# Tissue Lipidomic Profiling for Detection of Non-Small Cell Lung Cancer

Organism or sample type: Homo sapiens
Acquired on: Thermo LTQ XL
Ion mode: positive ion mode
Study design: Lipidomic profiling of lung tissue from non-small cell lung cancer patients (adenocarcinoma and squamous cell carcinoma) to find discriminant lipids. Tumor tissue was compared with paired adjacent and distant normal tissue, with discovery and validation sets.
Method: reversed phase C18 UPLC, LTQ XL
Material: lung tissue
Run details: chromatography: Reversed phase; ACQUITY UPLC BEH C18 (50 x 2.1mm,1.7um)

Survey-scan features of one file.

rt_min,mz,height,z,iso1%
13.65,132.1016,8.8e4,-,-
13.67,116.1429,3.0e4,-,-
13.70,823.6028,9.1e4,1,26
13.70,774.6372,2.2e4,1,49
13.71,690.6033,9.3e4,1,48
13.76,766.5742,1.6e5,-,-
13.76,624.5560,1.6e5,-,-
13.76,874.6673,9.7e4,1,52
13.76,763.2157,5.8e4,1,26
13.76,716.6191,2.9e4,1,60
13.76,811.6346,2.3e4,-,-
13.79,667.5261,2.4e4,-,-
13.80,847.6888,9.4e4,1,50
13.80,767.5768,6.8e4,1,21
13.80,625.5590,5.5e4,1,23
13.80,776.5800,4.2e4,-,-
13.80,852.6466,3.2e4,-,-
13.82,806.6052,7.5e4,-,-
13.82,197.1987,3.9e4,-,-
13.82,758.2518,2.5e4,-,-
13.83,722.5607,2.5e4,-,-
13.83,199.0567,2.5e4,-,-
13.83,650.5715,2.2e4,-,-
13.85,568.5659,8.9e4,1,42
13.85,1466.1152,3.7e4,1,107
13.85,746.5221,3.4e4,-,-
13.86,165.9070,1.0e5,-,-
13.86,605.5123,4.2e4,-,-
13.86,798.5894,2.6e4,-,-
13.88,850.6678,1.4e5,1,48
13.88,746.5345,9.9e4,-,-
13.88,1462.1209,7.0e4,1,94
13.88,746.5025,5.3e4,1,59
13.88,746.6463,4.2e4,-,-
13.88,815.6572,3.9e4,1,42
13.88,746.4868,3.6e4,1,43
13.88,606.5308,3.4e4,1,44
13.88,746.4670,2.6e4,3,77
13.89,746.5451,1.7e5,1,40
13.89,197.1952,4.6e4,-,-
13.89,746.6572,2.8e4,-,-
13.89,786.6343,2.6e4,-,-
13.91,166.0184,4.8e4,-,-
13.91,605.5480,2.9e4,1,59
13.91,747.6308,2.8e4,-,-
13.91,199.0587,2.7e4,-,-
13.92,165.7957,2.2e5,-,-
13.92,165.9072,2.1e5,-,-
13.92,797.5879,1.2e5,-,-
13.92,768.5505,5.8e4,1,54
13.92,854.6622,4.4e4,1,49
13.92,606.5145,3.6e4,-,-
13.92,186.6450,3.6e4,-,-
13.92,747.5272,3.0e4,-,-
13.94,605.5343,4.4e4,-,-
13.94,704.5809,4.0e4,1,27
13.94,1492.6331,3.1e4,1,67
13.94,199.0645,2.5e4,-,-
13.94,884.6211,2.4e4,1,41
13.95,746.5493,1.9e5,1,46
13.95,756.6336,1.5e5,1,50
13.95,605.5227,6.9e4,-,-
13.95,848.6154,5.4e4,1,69
13.95,862.5375,3.8e4,1,51
13.97,746.6123,1.3e5,1,25
13.97,747.6022,9.5e4,-,-
13.97,746.5127,6.8e4,-,-
13.97,746.6239,6.3e4,1,52
13.97,746.5223,6.2e4,-,-
13.97,607.5268,2.4e4,-,-
13.98,789.6741,4.0e4,-,-
13.98,646.6100,2.4e4,-,-
14.00,197.1959,4.3e4,-,-
14.00,830.6039,3.4e4,1,56
14.00,629.5496,2.5e4,1,66
14.01,715.6065,4.2e4,-,-
14.03,774.6541,2.8e4,1,20
14.03,950.5111,2.6e4,-,-
14.03,742.5748,2.6e4,-,-
14.03,651.5315,2.5e4,1,65
14.04,391.2840,1.9e5,-,-
14.04,670.6129,1.6e5,1,41
14.04,672.5919,8.7e4,1,37
14.04,782.6496,6.2e4,1,47
14.04,756.5900,5.6e4,-,-
14.04,674.6076,4.3e4,1,45
14.05,798.6012,2.0e5,1,50
14.05,714.6032,8.9e4,-,-
14.05,429.4047,4.6e4,1,29
14.05,784.5852,3.9e4,-,-
14.07,799.6348,3.4e4,-,-
14.08,718.5746,2.2e4,1,49
14.10,804.5893,1.3e5,1,40
14.10,580.5662,1.3e5,1,34
14.11,892.6784,2.1e5,1,52
14.11,199.0554,2.3e4,-,-
14.13,780.6283,5.0e4,-,-
14.14,814.7272,2.5e4,-,-
14.16,632.5977,1.1e5,1,51
14.16,664.6193,5.1e4,1,54
14.16,627.5302,3.2e4,-,-
14.16,856.6194,3.0e4,1,79
14.16,829.6501,2.2e4,-,-
14.17,1425.1264,8.4e4,1,106
14.17,1313.0679,7.8e4,-,-
14.17,814.7147,3.4e4,-,-
14.17,765.6429,3.0e4,-,-
14.17,764.6610,2.7e4,-,-
14.19,813.7240,5.0e4,-,-
14.19,796.6048,3.5e4,-,-
14.19,650.5725,2.6e4,-,-
14.20,683.4997,1.3e5,1,35
14.20,662.4667,3.2e4,-,-
14.20,664.6048,2.4e4,-,-
14.22,662.5415,1.8e5,1,45
14.22,645.5456,7.1e4,1,47
14.22,764.6396,6.0e4,-,-
14.22,754.5749,5.1e4,-,-
14.22,1314.0693,3.4e4,-,-
14.22,1155.0463,2.8e4,-,-
14.22,466.4970,2.3e4,-,-
14.23,662.6225,8.6e4,1,61
14.23,663.5234,4.4e4,-,-
14.23,1236.0322,4.3e4,1,72
14.23,662.4471,3.4e4,-,-
14.23,662.4727,3.2e4,-,-
14.25,868.6684,6.7e4,1,28
14.25,429.3721,5.7e4,-,-
14.25,606.5819,4.9e4,1,34
14.25,715.5076,3.6e4,1,49
14.26,1231.0786,9.5e4,1,94
14.26,1489.1441,8.6e4,1,77
14.26,1312.0647,7.9e4,-,-
14.26,1262.0489,6.7e4,1,73
14.26,165.6451,5.7e4,-,-
14.26,199.0594,3.6e4,-,-
14.26,165.8957,2.7e4,-,-
14.26,341.3003,2.7e4,-,-
14.26,664.5517,2.4e4,-,-
14.26,1156.0512,2.3e4,-,-
14.26,1391.1065,2.2e4,-,-
14.28,197.1937,7.5e4,-,-
14.28,790.6545,6.0e4,1,60
14.28,199.0616,4.5e4,-,-
14.28,663.6472,3.5e4,-,-
14.28,577.5105,3.3e4,1,52
14.28,341.3053,2.6e4,-,-
14.29,1337.8667,2.3e5,1,78
14.29,1181.0629,1.1e5,1,78
14.29,662.6149,1.1e5,1,40
14.29,662.5322,8.2e4,1,48
14.29,103.1112,8.1e4,-,-
14.29,1463.1271,6.5e4,1,104
14.29,662.4888,6.2e4,1,44
14.29,662.6914,3.9e4,-,-
14.29,664.5609,3.5e4,-,-
14.29,894.6195,3.1e4,-,-
14.29,244.1909,2.7e4,-,-
14.31,1207.0780,2.1e5,1,83
14.31,1283.1089,9.9e4,1,85
14.31,826.6566,8.5e4,-,-
14.31,804.5740,4.6e4,1,35
14.31,1413.1148,4.0e4,1,104
14.31,429.5243,3.4e4,-,-
14.31,749.5946,3.0e4,-,-
14.31,748.6722,2.3e4,-,-
14.32,857.7093,1.6e5,1,46
14.32,197.1892,7.1e4,-,-
14.32,577.5172,4.6e4,-,-
14.32,640.5911,4.1e4,1,50
14.32,1440.1363,4.0e4,1,27
14.32,1186.0184,2.2e4,1,89
14.33,617.5107,5.0e4,-,-
14.33,774.6746,4.6e4,1,60
14.33,799.6099,3.8e4,1,56
14.33,1212.0337,3.7e4,1,72
14.33,618.5133,3.3e4,-,-
14.35,799.6946,6.8e4,1,44
14.35,799.7078,4.5e4,1,66
14.35,1363.8824,2.6e4,-,-
14.35,1288.0657,2.3e4,1,79
14.35,116.0701,2.2e4,-,-
14.36,1328.8778,1.3e5,1,88
14.36,1311.8497,1.2e5,1,63
14.36,1233.0942,1.1e5,1,94
14.36,622.5764,9.7e4,1,45
14.36,748.6501,8.5e4,1,34
14.36,868.6048,7.1e4,1,58
14.36,877.7205,4.1e4,-,-
14.36,1466.1460,2.4e4,-,-
14.38,902.6983,1.6e5,1,65
14.38,596.5607,6.6e4,1,41
14.38,1238.0458,3.0e4,1,99
14.38,840.7028,2.6e4,-,-
14.39,552.5704,6.0e4,1,27
14.39,1251.8272,5.3e4,1,54
14.39,748.5992,3.6e4,-,-
14.41,850.6294,2.7e4,1,58
14.41,826.6976,2.6e4,-,-
14.42,628.5508,1.4e5,1,39
14.42,828.6475,5.3e4,-,-
14.42,682.6333,3.7e4,-,-
14.42,338.3417,2.8e4,-,-
14.44,578.5864,1.9e5,1,35
14.44,429.5100,2.3e4,-,-
14.45,638.5481,7.0e4,1,55
14.45,722.6080,6.7e4,1,52
14.45,646.5760,5.1e4,-,-
14.45,672.5918,3.5e4,1,43
14.45,621.5453,2.8e4,-,-
14.45,726.6391,2.5e4,-,-
14.47,714.6027,1.0e5,1,54
14.47,603.5272,8.0e4,1,25
14.47,676.5864,4.5e4,1,40
14.47,856.6961,4.5e4,-,-
14.47,800.6897,3.9e4,-,-
14.48,643.5261,2.0e5,1,38
14.48,279.1593,1.4e5,1,13
14.48,659.5003,6.3e4,1,56
14.48,639.5929,6.0e4,-,-
14.48,197.1914,5.6e4,-,-
14.48,639.6014,5.1e4,-,-
14.48,730.6052,4.6e4,1,40
14.48,730.5434,4.1e4,-,-
14.48,1439.1287,3.8e4,-,-
14.48,794.6057,2.9e4,1,54
14.48,826.7073,2.9e4,-,-
14.48,1401.1278,2.6e4,1,116
14.48,744.5905,2.5e4,-,-
14.48,1325.0928,2.4e4,1,68
14.48,840.5733,2.3e4,-,-
14.50,1460.1419,2.2e5,1,89
14.50,1351.1127,1.5e5,1,100
14.50,1264.0650,1.5e5,1,70
14.50,928.7585,1.3e5,1,69
14.50,824.6149,1.2e5,1,52
14.50,810.6001,9.4e4,1,59
14.50,630.6185,6.2e4,1,38
14.50,1151.8137,5.5e4,1,60
14.50,1319.1440,5.4e4,1,78
14.50,621.5421,2.9e4,-,-
14.50,604.5285,2.9e4,-,-
14.50,698.2540,2.8e4,1,55
14.50,159.6450,2.8e4,-,-
14.50,1441.1325,2.3e4,-,-
14.51,786.6008,2.2e5,1,44
14.51,1134.7865,1.4e5,1,74
14.51,638.6057,8.4e4,1,39
14.51,638.6231,5.2e4,1,39
14.51,752.5570,4.2e4,-,-
14.51,902.7422,3.5e4,1,57
14.51,638.5145,3.5e4,-,-
14.52,1486.1575,4.8e4,1,110
14.52,782.5689,4.1e4,1,59
14.52,648.5909,3.8e4,-,-
14.52,688.6068,2.9e4,-,-
14.52,691.5084,2.8e4,-,-
14.52,670.5747,2.8e4,-,-
14.54,758.5690,1.2e5,1,45
14.54,801.6849,7.9e4,1,50
14.54,703.5738,5.4e4,-,-
14.54,720.5909,3.5e4,1,72
14.54,900.7271,2.7e4,-,-
14.54,785.5875,2.3e4,-,-
14.55,849.7033,5.0e4,1,48
14.55,762.6372,2.5e4,1,42
14.57,892.6776,2.2e5,1,53
14.57,1108.7690,6.6e4,1,69
14.57,1495.2610,2.8e4,-,-
14.58,835.6631,1.0e5,-,-
14.58,814.1064,2.3e4,-,-
14.60,883.6460,1.5e5,-,-
14.60,813.5520,1.0e5,3,82
14.60,813.5644,9.3e4,1,52
14.60,197.1932,8.5e4,-,-
14.60,814.8169,7.5e4,-,-
14.60,814.5459,5.3e4,3,93
14.60,814.5624,4.9e4,3,78
14.60,813.3462,4.7e4,2,154
14.60,814.8432,4.2e4,-,-
14.60,813.3713,4.1e4,-,-
14.60,813.9648,4.1e4,2,56
14.60,814.0151,3.7e4,1,67
14.60,814.9244,3.6e4,-,-
14.60,815.0311,3.5e4,-,-
14.60,815.0997,3.2e4,2,62
14.60,814.0403,3.2e4,-,-
14.60,814.3607,2.6e4,-,-
14.60,813.1735,2.3e4,-,-
14.60,813.0922,2.2e4,-,-
14.61,814.7473,1.2e5,1,34
14.61,814.7908,7.9e4,1,47
14.61,825.6611,7.5e4,-,-
14.61,814.8083,6.1e4,-,-
14.61,814.8701,5.0e4,1,51
14.61,813.2632,3.8e4,1,61
14.61,813.2930,3.7e4,-,-
14.61,919.6957,3.6e4,-,-
14.61,814.9591,3.3e4,-,-
14.61,706.5752,3.3e4,-,-
14.61,813.2450,3.3e4,-,-
14.61,813.3016,3.1e4,-,-
14.61,1281.8409,3.1e4,1,56
14.61,814.0041,3.1e4,2,113
14.61,815.0679,2.9e4,-,-
14.61,820.2088,2.8e4,-,-
14.61,815.0098,2.7e4,-,-
14.61,807.2450,2.6e4,-,-
14.61,813.1320,2.3e4,3,230
14.63,203.4240,1.2e5,-,-
14.63,732.5913,1.1e5,1,47
14.63,180.9331,1.1e5,-,-
14.63,203.5492,6.6e4,-,-
14.63,199.0557,6.4e4,-,-
14.63,813.3852,5.8e4,2,69
14.63,203.6744,5.7e4,-,-
14.63,836.6668,5.6e4,-,-
14.63,813.3987,5.1e4,2,105
14.63,813.9785,4.9e4,1,78
14.63,816.3885,4.5e4,-,-
14.63,814.8523,4.5e4,1,52
14.63,812.6907,3.7e4,2,87
14.63,813.2542,3.3e4,1,71
14.63,813.1200,2.6e4,3,205
14.63,817.0677,2.5e4,-,-
14.63,197.2740,2.2e4,-,-
14.64,884.6494,8.7e4,1,30
14.64,1459.2889,7.0e4,1,94
14.64,813.9575,5.5e4,1,45
14.64,813.3130,4.5e4,2,152
14.64,273.5078,4.4e4,-,-
14.64,814.0509,4.2e4,-,-
14.64,814.8263,4.1e4,-,-
14.64,429.5151,3.8e4,-,-
14.64,814.8938,3.5e4,-,-
14.64,813.2204,2.8e4,-,-
14.64,813.1052,2.6e4,3,189
14.64,618.5005,2.3e4,-,-
14.64,813.2704,2.3e4,-,-
14.66,813.7763,1.3e5,1,54
14.66,813.8509,7.6e4,1,58
14.66,815.6534,7.1e4,-,-
14.66,826.1616,6.7e4,1,24
14.66,814.7995,6.2e4,1,48
14.66,814.8346,5.4e4,1,44
14.66,813.9299,5.3e4,1,68
14.66,813.3579,5.3e4,2,142
14.66,813.3202,4.5e4,2,152
14.66,814.5331,4.1e4,3,106
14.66,814.9149,3.2e4,1,77
14.66,814.1386,3.0e4,-,-
14.66,629.6045,2.8e4,-,-
14.66,966.4065,2.8e4,-,-
14.66,1231.9990,2.6e4,2,227
14.66,813.2817,2.6e4,-,-
14.67,814.7313,2.0e5,1,48
14.67,817.6933,1.4e5,-,-
14.67,813.5859,9.3e4,1,53
14.67,814.6195,8.8e4,-,-
14.67,813.4179,5.1e4,2,74
14.67,813.9472,4.1e4,-,-
14.67,813.9855,3.8e4,2,103
14.67,897.7142,2.3e4,-,-
14.68,813.6265,1.4e5,-,-
14.68,283.7562,9.9e4,-,-
14.68,918.6926,7.1e4,-,-
14.68,199.0589,3.6e4,-,-
14.70,788.6293,1.0e5,-,-
14.70,696.5922,8.9e4,1,51
14.70,788.6003,6.4e4,-,-
14.70,1433.2722,5.4e4,1,91
14.70,628.6010,4.7e4,-,-
14.70,813.5403,4.4e4,1,62
14.70,788.7816,4.0e4,-,-
14.70,197.1707,3.9e4,-,-
14.70,200.1324,3.5e4,-,-
14.70,813.1531,2.8e4,3,147
14.70,1206.4883,2.5e4,-,-
14.70,813.9096,2.4e4,-,-
14.70,787.4170,2.3e4,2,90
14.71,788.7227,6.3e4,-,-
14.71,177.9308,5.2e4,-,-
14.71,177.8193,5.1e4,-,-
14.71,813.1628,4.5e4,-,-
14.71,787.4321,2.9e4,-,-
14.71,602.5845,2.9e4,-,-
14.71,672.5921,2.6e4,-,-
14.73,788.7020,1.4e5,1,26
14.73,197.1922,8.1e4,-,-
14.73,196.9201,6.7e4,-,-
14.73,946.7174,5.6e4,1,58
14.73,199.0526,4.5e4,-,-
14.73,819.6916,3.5e4,1,80
14.73,676.5870,2.7e4,-,-
14.73,800.1505,2.2e4,-,-
14.74,787.7708,1.0e5,1,46
14.74,787.5837,9.0e4,1,28
14.74,787.5672,7.8e4,-,-
14.74,857.6302,7.7e4,-,-
14.74,787.5338,4.9e4,3,95
